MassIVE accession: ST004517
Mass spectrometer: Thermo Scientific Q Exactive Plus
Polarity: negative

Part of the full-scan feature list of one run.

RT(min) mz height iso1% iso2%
12.21 134.8651 1.1e5 - -
12.21 879.5788 1.0e5 - -
12.22 513.2160 7.8e5 27 -
12.22 97.4393 7.3e5 - -
12.22 203.8934 6.3e5 - -
12.22 90.9553 6.1e5 - -
12.22 593.1302 6.0e5 - -
12.22 525.2162 5.3e5 24 -
12.22 851.5930 5.3e5 47 68
12.22 113.3227 5.0e5 - -
12.22 466.2631 4.2e5 - -
12.22 905.6337 3.3e5 62 -
12.22 101.8213 3.2e5 - -
12.22 857.6645 2.9e5 - -
12.22 377.2118 2.4e5 - -
12.22 508.2082 2.3e5 - -
12.22 548.2084 2.1e5 47 -
12.22 96.9598 2.0e5 - -
12.22 479.3013 1.9e5 - -
12.22 401.1640 1.9e5 - -
12.22 868.5285 1.9e5 67 -
12.22 407.5445 1.8e5 - -
12.22 835.5572 1.7e5 - -
12.22 438.0993 1.5e5 - -
12.22 93.1747 1.5e5 - -
12.22 113.5736 1.2e5 - -
12.22 118.9268 1.1e5 - -
12.24 285.0768 4.7e5 - -
12.24 97.4400 4.3e5 - -
12.24 215.0101 3.6e5 - -
12.24 543.3000 9.1e4 - -
12.25 407.2365 1.8e5 - -
12.25 297.1709 1.5e5 - -
12.25 916.5486 1.3e5 - -
12.26 507.2052 5.2e5 - -
12.26 856.6441 2.1e5 - -
12.26 201.1498 2.0e5 - -
12.26 917.5483 1.4e5 - -
12.27 215.1653 6.9e5 - -
12.27 722.5575 6.7e5 - -
12.27 553.2108 5.5e5 29 31
12.27 416.1981 5.2e5 - -
12.27 465.3221 4.4e5 - -
12.27 325.2021 2.4e5 - -
12.27 253.1447 2.0e5 - -
12.27 555.3354 9.9e4 - -
12.29 779.3876 8.7e5 49 -
12.29 637.1563 7.4e5 - -
12.29 492.2589 4.3e5 29 -
12.29 285.2073 2.5e5 - -
12.29 514.2779 2.0e5 42 -
12.29 157.8721 1.8e5 - -
12.29 111.0200 1.1e5 - -
12.29 382.2059 9.3e4 - -
12.29 511.2365 8.6e4 - -
12.30 499.3102 1.0e6 32 -
12.30 481.3533 5.7e5 25 -
12.30 257.1760 1.6e5 - -
12.31 843.6845 1.0e6 56 14
12.31 821.5789 1.0e6 44 -
12.31 87.1782 8.8e5 - -
12.31 427.2623 7.9e5 21 24
12.31 465.3045 6.7e5 28 -
12.31 88.8439 6.4e5 - -
12.31 859.6806 5.3e5 66 -
12.31 763.3927 4.9e5 - -
12.31 84.0091 4.8e5 - -
12.31 517.3119 4.0e5 - -
12.31 557.3150 3.9e5 36 -
12.31 88.9554 3.5e5 - -
12.31 117.9286 3.2e5 - -
12.31 109.3240 3.1e5 - -
12.31 883.5537 3.0e5 62 -
12.31 88.8424 2.2e5 - -
12.31 578.2179 2.0e5 - -
12.31 543.2272 1.5e5 - -
12.31 114.9340 1.4e5 - -
12.33 529.2844 8.0e5 35 -
12.33 537.2160 6.9e5 39 21
12.33 514.3389 4.0e5 31 -
12.33 187.9419 4.0e5 - -
12.33 727.1879 3.7e5 34 -
12.33 417.2649 3.3e5 - -
12.33 353.0830 2.9e5 - -
12.33 449.3271 2.4e5 35 -
12.33 385.3076 2.0e5 - -
12.33 487.3194 1.8e5 - -
12.33 232.9316 1.8e5 - -
12.33 501.1317 1.4e5 - -
12.33 845.5737 1.3e5 - -
12.33 169.0255 9.4e4 - -
12.34 571.0854 5.4e5 26 -
12.34 495.3327 3.5e5 31 -
12.34 573.4372 3.0e5 - -
12.34 706.5620 2.8e5 - -
12.34 593.3589 2.2e5 - -
12.34 328.1624 2.1e5 41 -
12.34 350.2467 1.4e5 - -
12.34 327.2178 1.3e5 - -
12.34 313.2386 1.2e5 - -
12.35 162.8392 3.6e5 - -
12.35 160.8420 3.1e5 - -
12.35 164.8361 8.9e4 - -
12.37 436.3069 6.9e5 - -
12.37 187.8611 4.1e5 - -
12.37 189.8582 2.7e5 - -
12.37 210.8675 1.2e5 - -
12.38 320.1902 5.5e5 12 -
12.38 467.2476 2.0e5 31 -
12.38 429.0833 1.5e5 - -
12.38 583.2924 1.5e5 - -
12.38 477.3222 9.4e4 - -
12.38 240.1607 9.2e4 - -
12.39 379.0763 6.0e5 14 -
12.39 661.1176 3.9e5 42 -
12.39 693.0552 2.1e5 - -
12.39 378.1923 2.0e5 - -
12.39 442.0719 1.6e5 - -
12.39 235.9263 1.6e5 - -
12.39 464.0926 1.5e5 - -
12.39 700.1276 1.1e5 - -
12.39 678.1082 9.9e4 - -
12.39 318.2651 9.9e4 20 -
12.39 656.1259 9.0e4 - -
12.40 479.3018 4.8e5 26 -
12.40 447.0836 4.3e5 15 -
12.40 637.1563 2.8e5 42 -
12.40 214.8802 1.5e5 - -
12.40 607.1095 1.3e5 - -
12.40 613.3007 1.3e5 41 -
12.40 681.1828 1.2e5 - -
12.40 486.0946 1.2e5 - -
12.40 725.2086 9.0e4 - -
12.41 536.3596 3.2e5 31 -
12.41 465.3222 1.7e5 42 -
12.41 335.1116 1.1e5 - -
12.41 223.1343 9.6e4 - -
12.42 297.1345 4.3e5 15 -
12.42 554.3485 3.9e5 41 -
12.42 257.1762 3.4e5 - -
12.42 540.3370 1.6e5 36 -
12.42 1079.4190 1.1e5 61 -
12.42 1123.4468 9.2e4 60 -
12.43 506.0845 4.7e5 18 -
12.43 520.3647 4.4e5 34 10
12.43 727.1882 3.7e5 38 -
12.43 771.2368 2.6e5 39 -
12.43 490.3541 2.5e5 30 -
12.43 528.1053 2.1e5 - -
12.43 815.2642 2.0e5 44 -
12.43 947.3561 1.7e5 51 -
12.43 511.2738 1.7e5 26 -
12.43 991.3841 1.5e5 52 -
12.43 722.1730 1.5e5 - -
12.43 700.1529 1.4e5 - -
12.43 538.3210 1.3e5 43 -
12.43 1035.4121 1.2e5 61 -
12.43 557.0815 1.2e5 - -
12.43 463.3069 9.2e4 31 -
12.44 859.3164 1.9e5 46 -
12.44 903.3455 1.7e5 49 -
12.44 411.2155 1.4e5 - -
12.44 651.1357 8.8e4 - -
12.45 191.1080 2.4e5 15 -
12.46 453.2321 1.0e6 28 3
12.46 513.2896 6.0e5 31 -
12.46 355.2970 5.9e5 23 -
12.46 233.1037 1.6e5 - -
12.46 333.0287 1.3e5 - -
12.46 305.1762 1.3e5 - -
12.47 417.0957 1.0e6 15 -
12.47 284.1871 2.3e5 - -
12.47 449.3276 1.9e5 31 -
12.47 517.3122 1.7e5 - -
12.47 583.2927 1.3e5 35 -
12.47 326.9035 1.1e5 - -
12.48 311.2232 6.9e5 22 -
12.48 215.1654 5.4e5 11 -
12.48 511.3095 1.0e5 26 -
12.49 554.3486 9.1e5 36 -
12.49 481.3173 5.0e5 30 -
12.49 207.9188 1.1e5 - -
12.49 299.0266 1.1e5 - -
12.49 498.2137 9.6e4 - -
12.49 513.3258 9.4e4 - -
12.49 538.3533 8.8e4 - -
12.50 433.2597 4.7e5 26 -
12.50 506.3490 3.0e5 39 -
12.50 395.2441 2.9e5 - -
12.50 481.2637 9.0e4 - -
12.50 387.2541 8.8e4 - -
12.51 101.9809 6.3e5 - -
12.51 327.0877 3.3e5 - -
12.51 313.2387 2.9e5 23 -
12.51 124.0016 2.7e5 - -
12.51 168.9868 1.6e5 - -
12.51 258.9160 1.5e5 - -
12.51 399.3231 1.3e5 - -
12.51 493.3173 1.3e5 31 -
12.51 191.0076 1.2e5 - -
12.51 401.3023 1.0e5 - -
12.53 457.2577 2.9e5 - -
12.53 447.3118 2.6e5 28 -
12.53 535.2006 1.2e5 - -
12.53 474.2864 1.1e5 - -
12.54 421.0907 1.9e5 - -
12.54 461.3389 9.7e4 - -
12.55 540.3368 4.0e5 31 -
12.55 286.2026 1.7e5 - -
12.57 447.0836 2.7e5 17 -
12.57 551.3054 9.4e4 41 -
12.57 533.3099 8.7e4 - -
12.58 481.3535 8.8e5 34 -
12.58 805.5830 4.9e5 - -
12.58 511.0958 3.9e5 - -
12.58 537.2162 3.8e5 32 -
12.58 570.0966 3.7e5 - -
12.58 327.1750 3.0e5 15 -
12.58 479.2473 2.9e5 24 -
12.58 528.1052 2.3e5 - -
12.58 415.3179 1.7e5 - -
12.58 550.1072 1.2e5 - -
12.58 512.2982 1.2e5 - -
12.58 527.2601 1.1e5 - -
12.58 498.2828 1.0e5 30 -
12.58 433.0905 9.8e4 - -
12.59 327.1926 6.8e5 17 -
12.59 327.1539 5.6e5 10 -
12.59 425.1183 5.1e5 15 12
12.59 388.1065 4.5e5 15 20
12.59 476.3016 4.1e5 30 -
12.59 349.1747 4.0e5 16 -
12.59 506.0844 3.3e5 - -
12.59 499.3102 3.3e5 26 -
12.59 656.4509 3.3e5 - -
12.59 88.0403 3.0e5 - -
12.59 305.1717 2.7e5 - -
12.59 198.1864 2.7e5 - -
12.59 525.2164 2.5e5 34 -
12.59 288.1818 2.4e5 - -
12.59 421.2959 1.9e5 - -
12.59 243.1740 1.9e5 - -
12.59 280.1247 1.8e5 - -
12.59 537.3256 1.4e5 - -
12.59 378.1511 1.4e5 - -
12.59 495.2792 1.3e5 - -
12.59 121.0295 1.2e5 - -
12.59 241.1814 1.1e5 - -
12.59 650.4639 1.1e5 - -
12.59 429.1089 1.0e5 - -
12.59 282.1689 9.6e4 - -
12.59 300.1343 8.9e4 - -
12.59 555.3351 8.8e4 - -
12.61 781.5846 7.5e5 49 -
12.61 385.0931 7.5e5 21 -
12.61 513.2891 4.9e5 32 -
12.61 467.3007 4.0e5 31 -
12.61 535.2004 3.9e5 36 14
12.61 506.3487 2.2e5 - -
12.61 463.3067 1.7e5 - -
12.61 270.9429 1.2e5 - -
12.61 315.2541 1.2e5 - -
12.61 343.2129 1.1e5 - -
12.61 474.2859 1.0e5 - -
12.62 420.2506 7.0e5 24 -
12.62 372.2756 6.8e5 23 -
12.62 479.3378 3.1e5 40 -
12.62 287.2230 2.5e5 16 -
12.62 374.2446 1.6e5 - -
12.62 513.3251 1.6e5 31 -
12.62 381.3125 1.5e5 - -
12.62 437.2416 1.2e5 - -
12.62 493.3173 1.2e5 - -
12.62 459.2611 9.0e4 - -
12.63 481.1081 9.0e5 17 -
12.63 339.0876 2.2e5 - -
12.63 508.3563 1.1e5 - -
12.63 309.2074 1.0e5 - -
12.65 332.2810 3.5e5 20 -
12.66 431.1844 1.0e6 23 -
12.66 425.1493 8.8e5 27 8
12.66 464.1601 5.9e5 31 -
12.66 470.1953 4.7e5 23 -
12.66 474.2630 3.3e5 34 -
12.66 361.1330 2.8e5 - -
12.66 531.2814 1.5e5 - -
12.66 379.1438 1.3e5 - -
12.66 448.1746 1.1e5 - -
12.66 442.1395 1.0e5 - -
12.67 195.1393 4.4e5 - -
12.67 467.2477 2.9e5 26 -
12.67 383.0776 1.8e5 - -
12.67 191.0077 1.7e5 - -
12.67 307.1167 1.5e5 - -
12.67 129.9758 1.1e5 - -
12.67 475.1977 1.0e5 - -
12.67 617.2949 1.0e5 29 -
12.68 101.9809 6.2e5 - -
12.68 124.0017 3.1e5 - -
12.68 178.8807 3.0e5 - -
12.68 185.9498 2.1e5 - -
12.68 115.9207 1.7e5 - -
12.68 168.9869 1.7e5 - -
12.68 180.8791 1.4e5 - -
12.68 326.9036 1.0e5 - -
12.69 425.1184 5.5e5 15 -
12.69 481.2633 3.9e5 32 -
12.69 721.3657 3.4e5 - -
12.69 386.2915 1.5e5 - -
12.69 522.3263 1.3e5 - -
12.70 571.1138 8.8e5 - -
12.70 512.2996 7.5e5 - -
12.70 481.1080 4.9e5 - -
12.70 84.9908 4.1e5 - -
12.70 643.4276 1.7e5 37 -
12.73 511.0957 9.2e5 20 -
12.73 760.5221 6.9e5 56 -
12.73 485.1024 6.8e5 - -
12.73 86.5753 5.6e5 - -
12.73 1061.8392 4.4e5 67 26
12.73 97.4394 3.1e5 - -
12.73 105.4352 1.7e5 - -
12.73 337.2706 1.7e5 - -
12.73 390.3234 1.4e5 - -
12.73 708.5780 9.1e4 - -
12.74 363.2864 9.2e5 19 -
12.74 614.5368 1.7e5 - -
12.74 359.2735 1.0e5 - -
12.75 481.3531 2.5e5 - -
12.75 346.5072 2.5e5 16 -
12.75 293.1762 1.8e5 - -
12.75 412.2827 1.5e5 - -
12.75 680.1477 1.1e5 - -
12.77 545.1205 1.0e6 - -
12.77 438.2628 6.7e5 22 -
12.77 336.2678 6.1e5 - -
12.77 347.2820 2.7e5 - -
12.77 346.3310 2.3e5 - -
12.77 338.2653 2.2e5 - -
12.77 224.0931 2.0e5 - -
12.77 987.9415 1.5e5 52 -
12.77 347.2710 1.5e5 - -
12.77 346.9818 1.3e5 - -
12.77 346.0798 1.2e5 - -
12.77 793.5477 1.0e5 35 -
12.78 407.3277 6.1e5 28 -
12.78 418.2262 2.6e5 - -
12.78 346.3373 1.8e5 - -
12.78 433.2604 1.6e5 - -
12.78 346.2491 1.6e5 - -
12.78 829.2222 1.1e5 - -
12.78 688.5527 8.9e4 - -
12.78 635.1258 4.9e5 24 -
12.78 449.3271 2.9e5 39 -
12.78 996.4781 2.2e5 - -
12.78 443.0886 2.2e5 - -
12.78 393.2506 1.5e5 - -
12.78 495.3335 1.5e5 46 -
12.79 447.3114 4.0e5 31 -
12.79 394.2963 3.9e5 20 -
12.79 215.1652 2.6e5 - -
12.79 417.2651 2.6e5 - -
12.79 341.1037 2.4e5 - -
12.79 748.6310 1.5e5 46 -
12.79 499.3103 1.0e5 41 -
12.79 249.1499 9.3e4 - -
12.81 313.2386 1.0e6 19 -
12.81 374.2908 4.0e5 21 -
12.81 493.3173 3.7e5 36 -
12.81 213.1498 1.4e5 - -
12.81 431.3274 1.1e5 - -
12.81 487.1144 9.7e4 - -
12.81 97.4398 8.9e4 - -
12.81 351.2540 4.2e5 27 -
12.81 639.1210 1.9e5 - -
12.81 414.2840 1.4e5 - -
12.81 467.3383 1.4e5 - -
12.82 490.3537 1.0e5 - -
12.83 525.1137 1.5e5 - -
12.83 327.2293 1.3e5 - -
12.83 146.9235 1.0e5 - -
12.83 188.9333 1.0e5 - -
12.83 331.1910 8.9e4 20 -
12.84 785.1953 9.2e5 47 12
12.84 528.1415 7.2e5 20 -
12.84 424.3182 2.4e5 26 -
12.84 192.9289 1.9e5 - -
12.84 266.1036 1.8e5 - -
12.84 102.9488 1.7e5 - -
12.84 561.1152 9.3e4 - -
12.84 307.1921 9.0e4 - -
12.84 265.1576 8.7e4 - -
12.85 435.2752 8.0e5 28 -
12.85 146.9387 7.2e5 - -
12.85 575.1086 4.7e5 18 -
12.85 549.1154 4.0e5 - -
12.85 89.0244 3.5e5 - -
12.85 180.9733 1.7e5 - -
12.85 389.2697 1.7e5 32 -
12.85 690.5677 1.5e5 51 -
